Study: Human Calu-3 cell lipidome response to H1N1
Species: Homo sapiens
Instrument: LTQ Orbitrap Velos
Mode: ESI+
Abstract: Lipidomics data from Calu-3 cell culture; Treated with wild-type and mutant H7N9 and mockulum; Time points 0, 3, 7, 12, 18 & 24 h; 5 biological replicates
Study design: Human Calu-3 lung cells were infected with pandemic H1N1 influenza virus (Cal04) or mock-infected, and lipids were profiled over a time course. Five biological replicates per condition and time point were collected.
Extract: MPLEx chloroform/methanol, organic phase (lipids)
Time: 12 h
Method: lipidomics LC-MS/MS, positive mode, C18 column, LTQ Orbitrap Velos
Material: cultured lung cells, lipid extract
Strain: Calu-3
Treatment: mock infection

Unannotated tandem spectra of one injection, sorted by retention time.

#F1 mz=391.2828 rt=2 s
• 71.0934  6
• 113.0142  29
• 148.9323  78
• 167.0151  15
• 261.0508  19
• 279.0584  100

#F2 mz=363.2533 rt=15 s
• 99.0701  27
• 148.9703  19
• 247.0152  100
• 265.0505  24
• 344.8593  24
• 346.0254  16

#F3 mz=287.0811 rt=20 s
• 177.0415  100
• 227.1729  4
• 269.1860  14

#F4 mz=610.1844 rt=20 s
• 149.0446  16
• 221.0838  29
• 239.0949  14
• 281.0503  13
• 285.0090  29
• 299.0609  20
• 344.9771  4
• 355.0695  100
• 400.9838  12
• 415.0361  10
• 418.9941  7

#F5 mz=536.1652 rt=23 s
• 149.0446  59
• 167.0550  13
• 221.0840  12
• 223.0632  10
• 239.0939  5
• 281.0505  76
• 299.0610  100
• 326.9648  5
• 341.0166  9
• 344.9761  24
• 355.0700  4
• 359.0280  16
• 415.0361  49

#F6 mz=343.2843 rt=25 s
• 101.0600  13
• 118.9820  49
• 230.2921  10
• 231.1017  100
• 240.2354  17
• 243.1598  24
• 269.2781  6
• 283.0485  9
• 284.1392  6
• 299.1747  10
• 300.9685  6
• 307.1089  4
• 325.0962  28
• 326.0811  11

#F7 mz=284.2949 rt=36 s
• 151.0239  4
• 152.2005  3
• 157.1669  3
• 176.1713  5
• 184.8861  4
• 188.0756  3
• 202.2499  4
• 212.2476  3
• 213.2083  5
• 222.8995  5
• 224.2288  10
• 225.1522  22
• 226.0961  2
• 228.1556  4
• 239.2118  6
• 242.9311  9
• 248.2636  5
• 251.9748  2
• 256.1895  15
• 266.1938  56
• 267.1654  34
• 284.2977  100

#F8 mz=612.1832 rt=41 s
• 149.0448  21
• 221.0838  29
• 222.0864  6
• 223.0819  9
• 239.0938  14
• 241.0915  7
• 281.0506  9
• 283.0487  10
• 285.0086  18
• 286.0092  7
• 287.0070  20
• 299.0608  15
• 301.0578  15
• 308.0906  5
• 355.0693  50
• 356.0711  36
• 357.0672  100
• 400.9739  7
• 402.9822  12
• 417.0390  10
• 420.9942  10
• 461.5157  5

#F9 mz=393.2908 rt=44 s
• 113.1544  15
• 114.1388  27
• 149.0240  41
• 150.0270  59
• 151.0209  28
• 168.0763  13
• 261.2279  13
• 262.2847  14
• 263.1397  15
• 279.0598  23
• 280.2396  52
• 281.2106  100
• 295.9966  10
• 332.9444  13
• 333.8604  12
• 335.0108  14
• 337.1921  12
• 349.0353  19
• 363.8367  10
• 374.4093  11
• 375.1346  52
• 376.1413  28

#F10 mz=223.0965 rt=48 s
• 99.9863  25
• 163.1481  42
• 164.9291  50
• 164.9577  98
• 165.0527  39
• 170.9246  100
• 182.9146  71
• 196.9333  68
• 207.0326  32
• 209.0125  55

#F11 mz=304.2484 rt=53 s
• 152.1827  8
• 164.9961  5
• 199.1981  6
• 201.0539  6
• 206.0980  13
• 219.2213  7
• 240.1690  6
• 244.0047  27
• 245.0753  34
• 246.0979  39
• 248.2068  11
• 258.2780  11
• 260.0492  21
• 267.9937  7
• 276.1115  12
• 286.1729  31
• 287.1537  100

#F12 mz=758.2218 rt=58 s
• 281.0097  89
• 341.0194  10
• 355.1035  13
• 369.2471  6
• 415.0956  7
• 429.1006  60
• 503.0476  100
• 616.0946  4
• 660.0675  4
• 672.8959  9
• 713.6792  5
• 728.1641  4
• 739.7997  21
• 740.7549  11
• 741.4082  5
• 749.7488  6

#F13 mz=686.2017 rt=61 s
• 341.0212  8
• 342.0773  8
• 343.0117  17
• 355.0504  11
• 356.0825  7
• 357.0479  12
• 429.0439  32
• 430.1287  44
• 431.0770  100
• 446.9088  6
• 623.1050  5
• 626.0027  6
• 641.6988  6
• 642.3850  5
• 668.0198  17
• 668.9828  13
• 677.1118  4

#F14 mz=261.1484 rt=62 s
• 119.0262  5
• 124.0074  5
• 127.1339  5
• 137.0194  8
• 170.1549  5
• 173.1543  8
• 176.1135  5
• 193.0875  5
• 198.2306  5
• 199.2000  14
• 201.1759  16
• 205.1332  18
• 216.9690  20
• 217.8790  4
• 219.1119  16
• 220.0280  18
• 243.0637  100
• 244.0884  31
• 244.7204  7

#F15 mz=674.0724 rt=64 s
• 278.9664  4
• 323.0648  12
• 324.0575  6
• 369.0088  100
• 545.1084  7
• 611.2789  7
• 630.0394  5
• 656.3534  10
• 657.1935  5
• 665.0095  10

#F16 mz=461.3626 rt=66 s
• 99.1132  14
• 141.0928  29
• 289.1133  60
• 303.1726  41
• 307.1164  17
• 321.2373  24
• 347.0048  17
• 363.0341  15
• 371.0490  17
• 376.2363  22
• 397.9352  18
• 398.9242  13
• 400.8904  67
• 402.1137  19
• 402.9919  13
• 417.0654  33
• 418.2486  32
• 426.0464  16
• 430.9813  13
• 442.9506  100
• 444.0622  48
• 453.4299  18

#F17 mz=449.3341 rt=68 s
• 109.0619  19
• 289.2524  9
• 290.2393  12
• 291.0860  17
• 309.2308  9
• 315.0685  12
• 329.0688  10
• 342.9940  9
• 351.1920  17
• 363.9779  9
• 368.0347  12
• 385.8107  17
• 389.1537  16
• 390.9292  18
• 402.9814  9
• 404.1313  13
• 404.9424  33
• 405.8424  24
• 431.0457  100
• 432.0748  44
• 433.0491  31
• 438.4474  13

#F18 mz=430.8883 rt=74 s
• 208.9277  11
• 210.9405  4
• 318.9173  52
• 320.9329  100
• 413.0645  5

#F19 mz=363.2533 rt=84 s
• 99.0997  25
• 148.9920  19
• 247.0762  100
• 265.1496  15
• 303.0154  4
• 304.9103  4
• 319.0355  5
• 345.0018  14
• 345.9839  10

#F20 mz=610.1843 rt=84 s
• 149.0445  17
• 167.0556  5
• 221.0838  29
• 239.0944  14
• 281.0506  12
• 285.0090  27
• 299.0612  18
• 344.9749  5
• 355.0692  100
• 400.9834  11
• 415.0345  11
• 418.9943  8

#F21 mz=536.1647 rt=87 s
• 149.0445  66
• 167.0552  14
• 221.0837  15
• 223.0628  10
• 239.0940  6
• 281.0504  77
• 299.0609  100
• 341.0164  12
• 344.9761  23
• 359.0270  17
• 415.0359  48

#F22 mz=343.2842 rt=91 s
• 101.0763  12
• 118.9828  32
• 163.1049  4
• 169.0876  5
• 231.1266  100
• 240.2441  21
• 243.1339  39
• 251.2945  4
• 269.1810  5
• 283.0515  12
• 284.1266  7
• 284.9384  10
• 297.0923  8
• 299.1064  9
• 301.9084  6
• 325.0233  44
• 326.1305  17

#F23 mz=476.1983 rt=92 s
• 221.1470  4
• 369.1351  22
• 443.1652  5
• 458.5454  17
• 459.2119  100

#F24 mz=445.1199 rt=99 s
• 283.1403  4
• 341.0416  5
• 384.9482  7
• 426.9858  20
• 428.2442  6
• 429.0595  100
• 436.7936  4

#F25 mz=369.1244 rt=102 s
• 128.9536  5
• 149.0447  22
• 158.0431  5
• 261.0657  4
• 281.0501  6
• 299.0616  10
• 327.0775  100
• 369.1247  90

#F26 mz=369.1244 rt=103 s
• 147.0334  11
• 157.9398  6
• 207.0602  7
• 235.0380  7
• 247.3100  4
• 257.3093  4
• 280.9928  93
• 283.9853  5
• 285.0371  8
• 292.2073  5
• 295.3087  5
• 309.1568  19
• 311.0833  14
• 313.1210  4
• 324.7166  11
• 327.0431  100
• 333.0517  4
• 351.1165  37
• 351.9987  14
• 360.7173  7

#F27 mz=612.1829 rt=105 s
• 149.0446  23
• 221.0838  24
• 222.0836  8
• 223.0808  11
• 239.0940  16
• 281.0511  13
• 283.0490  9
• 285.0085  23
• 287.0072  16
• 299.0629  9
• 300.0625  5
• 301.0587  11
• 307.1846  5
• 345.9750  5
• 355.0695  56
• 356.0698  41
• 357.0668  100
• 400.9893  6
• 402.9810  7
• 417.0374  10
• 490.2099  5
• 593.8927  5

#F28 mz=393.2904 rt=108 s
• 113.0906  30
• 148.9825  83
• 149.9815  53
• 151.0078  27
• 168.0691  16
• 169.1104  12
• 249.0503  10
• 262.2010  40
• 263.1410  35
• 276.9527  9
• 279.0679  12
• 280.0468  32
• 281.2228  100
• 282.9348  13
• 292.9411  9
• 308.1143  26
• 332.9146  14
• 334.0675  8
• 370.8011  20
• 375.1408  73
• 375.9583  29
• 384.8142  17

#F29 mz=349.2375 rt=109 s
• 85.1096  12
• 99.1109  23
• 136.1457  17
• 137.1138  15
• 148.9588  50
• 233.0420  97
• 247.1295  100
• 249.2893  8
• 251.1138  20
• 264.0070  18
• 265.1023  7
• 276.1933  6
• 288.2554  6
• 289.0517  11
• 289.9761  7
• 303.3100  8
• 304.9721  12
• 313.0355  11
• 318.7978  8
• 331.1396  56
• 332.1358  16
• 340.7842  14

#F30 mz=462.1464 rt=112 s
• 343.1819  5
• 402.8302  15
• 404.0280  7
• 405.0884  4
• 418.8495  17
• 444.9324  29
• 446.0680  100
• 453.6983  4

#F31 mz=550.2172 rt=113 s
• 221.0323  32
• 295.1409  19
• 369.1646  37
• 421.1727  9
• 438.2932  7
• 443.0658  21
• 489.7524  8
• 490.7567  5
• 505.8210  14
• 506.8059  4
• 517.2415  4
• 532.1730  24
• 533.1481  100

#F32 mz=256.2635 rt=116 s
• 194.2394  5
• 196.0420  12
• 196.9709  21
• 210.1662  7
• 214.0439  7
• 214.8943  15
• 216.0626  7
• 220.1817  20
• 238.2436  100
• 239.1926  52
• 240.2540  5

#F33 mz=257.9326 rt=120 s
• 145.1227  13
• 146.1245  10
• 155.9477  9
• 171.0858  10
• 173.1714  26
• 185.1072  7
• 186.1205  5
• 191.1808  9
• 198.1637  5
• 199.1974  36
• 210.2289  5
• 213.2604  15
• 215.1897  25
• 216.0888  7
• 217.0875  22
• 221.0873  8
• 223.1407  24
• 226.1194  15
• 227.9140  13
• 237.2632  9
• 240.1655  100
• 241.1331  95

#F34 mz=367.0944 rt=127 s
• 117.1452  5
• 175.1396  9
• 233.1163  4
• 251.1791  5
• 281.9478  4
• 282.9073  4
• 306.9919  10
• 307.9228  4
• 308.9963  100
• 340.0436  39
• 349.1512  27
• 349.9133  7

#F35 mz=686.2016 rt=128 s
• 341.0203  9
• 343.0691  11
• 355.0318  26
• 356.1272  4
• 357.0743  10
• 371.0745  6
• 429.1757  47
• 430.1017  31
• 431.0822  100
• 564.0721  5
• 600.9144  10
• 623.1230  6
• 641.6547  11
• 642.6273  5
• 650.8970  5
• 668.1166  18
• 669.0992  14
• 677.1585  7

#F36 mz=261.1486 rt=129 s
• 129.1284  5
• 133.1747  5
• 147.0891  9
• 151.1156  11
• 155.0735  8
• 173.0226  14
• 175.1239  12
• 191.1120  8
• 198.9825  12
• 200.9953  15
• 205.2578  7
• 215.1859  49
• 216.9070  25
• 217.8972  5
• 219.1907  35
• 220.0074  5
• 233.1534  8
• 243.1750  100
• 244.0223  16

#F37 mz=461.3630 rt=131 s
• 141.1006  26
• 289.1531  38
• 303.1628  34
• 321.2335  16
• 341.3731  21
• 355.1066  16
• 361.0418  10
• 376.9721  15
• 378.9237  21
• 398.0634  17
• 399.1394  11
• 400.9178  38
• 401.9798  33
• 402.8998  19
• 415.3985  10
• 417.0441  26
• 418.0606  13
• 424.7742  20
• 425.9163  10
• 438.8125  11
• 443.0527  100
• 444.0815  16

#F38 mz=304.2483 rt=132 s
• 113.0015  16
• 164.9854  9
• 175.9057  21
• 181.1753  10
• 184.1090  18
• 185.0840  17
• 215.1753  13
• 217.2019  5
• 218.9670  7
• 243.9244  62
• 244.9609  79
• 259.1590  10
• 260.2593  36
• 261.0346  11
• 263.0633  10
• 267.9888  15
• 276.9127  23
• 284.9691  4
• 286.2658  66
• 287.1629  100

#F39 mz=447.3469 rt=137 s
• 99.1111  11
• 141.0400  78
• 149.0018  5
• 167.0891  5
• 287.9255  6
• 289.1313  100
• 307.1600  56
• 387.0222  6
• 387.8872  5
• 389.1197  5
• 403.8676  4
• 429.0348  15
• 430.0395  8
• 431.1999  34

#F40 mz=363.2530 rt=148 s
• 99.0604  29
• 148.9750  19
• 247.0334  100
• 265.1160  14
• 345.4145  11
• 346.0482  17

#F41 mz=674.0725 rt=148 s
• 142.0318  5
• 162.9929  9
• 192.9663  6
• 219.9773  14
• 222.9357  21
• 235.9847  5
• 245.0594  5
• 249.0166  10
• 251.0319  9
• 277.0117  100
• 279.0273  17
• 295.0227  9
• 305.9723  12
• 306.9799  5
• 322.9857  13
• 323.0190  94
• 324.0067  10
• 358.9283  6
• 369.0047  29
• 370.0129  6
• 470.9532  6
• 562.0060  5

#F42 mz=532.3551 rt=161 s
• 319.1089  16
• 375.1716  100
• 431.2338  27

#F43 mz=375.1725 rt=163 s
• 263.0467  70
• 319.1092  100
• 375.1718  38

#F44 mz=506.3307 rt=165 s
• 165.1197  4
• 375.1704  14
• 376.1754  59
• 377.1777  100
• 415.1888  7
• 431.2273  11
• 432.2384  16
• 433.2400  68
• 489.3023  19

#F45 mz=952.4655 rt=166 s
• 205.0106  13
• 464.2112  23
• 621.5661  15
• 629.3777  13
• 696.5486  13
• 751.4615  20
• 764.6724  21
• 766.8694  22
• 800.3121  12
• 803.8938  10
• 820.9214  12
• 846.5598  12
• 861.7374  19
• 872.7245  40
• 881.2135  25
• 911.5391  13
• 920.9714  12
• 924.6199  16
• 926.3213  16
• 933.4908  19
• 934.3738  100
• 935.5577  15

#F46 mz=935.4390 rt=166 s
• 319.2333  4
• 375.3001  26
• 431.2603  41
• 487.3925  100
• 595.2744  6
• 917.4484  7

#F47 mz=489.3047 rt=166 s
• 263.0468  7
• 264.0494  10
• 265.0517  9
• 319.1096  20
• 320.1120  56
• 321.1151  51
• 375.1743  7
• 376.1747  62
• 377.1775  100

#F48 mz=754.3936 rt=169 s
• 268.0366  100
• 529.6976  4
• 563.6172  4
• 629.3726  6
• 630.4862  5
• 639.4366  15
• 655.5890  10
• 656.5383  5
• 672.6185  8
• 694.7269  4
• 710.4869  6
• 712.7911  5
• 718.6631  5
• 732.1237  5
• 735.6808  26
• 736.6310  30
• 737.4485  27
• 745.5641  7

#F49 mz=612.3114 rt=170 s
• 431.2520  12
• 487.2654  100
• 488.0805  5

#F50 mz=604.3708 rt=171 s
• 163.1619  12
• 245.2388  14
• 263.2432  27
• 265.2909  65
• 266.2450  11
• 267.3150  11
• 285.2893  7
• 319.2533  41
• 320.2733  12
• 321.3882  20
• 341.3966  25
• 375.4083  7
• 486.1378  7
• 487.3039  100
• 529.6241  14
• 547.5330  20
• 548.4662  7
• 572.2903  16
• 581.4898  9
• 585.5272  14
• 586.5213  23
• 587.3482  11

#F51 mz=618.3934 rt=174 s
• 132.0024  6
• 393.3462  4
• 431.3521  12
• 487.3995  100
• 558.2755  5
• 576.3613  9
• 600.9442  12

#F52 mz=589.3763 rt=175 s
• 289.2461  11
• 307.2885  12
• 309.3416  9
• 365.2651  10
• 460.3102  29
• 471.4094  8
• 489.3055  12
• 543.4971  8
• 544.4536  9
• 545.2557  14
• 548.2387  29
• 553.4255  10
• 554.4379  42
• 557.3544  10
• 567.3662  9
• 570.7350  26
• 571.4632  100
• 572.4050  76
• 573.7339  10
• 580.7319  22
• 584.0138  11
• 585.5430  18

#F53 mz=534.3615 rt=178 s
• 375.1705  17
• 376.1749  63
• 377.1775  90
• 431.2317  6
• 432.2369  41
• 433.2402  100
• 488.3044  7
• 489.3018  48
• 534.3644  9

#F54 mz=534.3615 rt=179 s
• 432.3223  8
• 433.2665  20
• 488.2688  19
• 489.3090  100
• 516.4489  8
• 517.3447  11

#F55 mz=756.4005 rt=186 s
• 267.9917  97
• 269.1035  100
• 270.0646  28
• 433.1508  9
• 483.5057  17
• 567.4617  9
• 578.4084  9
• 609.3356  8
• 619.5632  46
• 675.5004  9
• 695.3904  9
• 697.4591  8
• 698.5189  26
• 707.6583  8
• 713.6187  14
• 720.7036  23
• 721.6155  54
• 724.4515  12
• 737.4440  36
• 738.5378  84
• 739.5479  90
• 740.5396  10

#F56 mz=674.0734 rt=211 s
• 142.0319  5
• 162.9926  12
• 192.9665  10
• 219.9773  13
• 222.9356  22
• 235.9850  7
• 248.9759  4
• 249.0164  13
• 251.0320  9
• 266.9908  6
• 277.0117  100
• 279.0272  17
• 295.0223  12
• 305.9729  9
• 306.9805  5
• 322.9860  10
• 323.0188  91
• 324.0067  9
• 369.0051  23
• 370.0122  5

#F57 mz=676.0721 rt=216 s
• 142.0311  5
• 164.9906  9
• 194.9639  6
• 221.9753  13
• 222.9357  5
• 224.9335  21
• 237.9822  8
• 245.0596  5
• 251.0151  10
• 253.0304  6
• 268.9875  6
• 277.0116  22
• 279.0094  100
• 281.0244  14
• 297.0194  11
• 307.9693  10
• 308.9754  6
• 323.0183  19
• 324.9865  11
• 325.0168  88
• 326.0041  7
• 371.0026  26

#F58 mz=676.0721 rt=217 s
• 324.9579  12
• 325.9798  5
• 368.9816  15
• 370.0353  9
• 370.9823  100
• 372.0107  5
• 601.1620  5
• 658.2290  4

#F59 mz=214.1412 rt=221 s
• 127.0882  6
• 142.0975  10
• 158.0527  100
• 169.1171  7
• 178.0635  10
• 182.1466  7
• 196.1400  42
• 197.2432  21

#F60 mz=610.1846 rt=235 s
• 149.0446  18
• 221.0839  25
• 239.0946  13
• 281.0511  15
• 285.0093  32
• 299.0611  20
• 344.9764  5
• 355.0695  100
• 400.9832  10
• 415.0361  9
• 418.9954  6
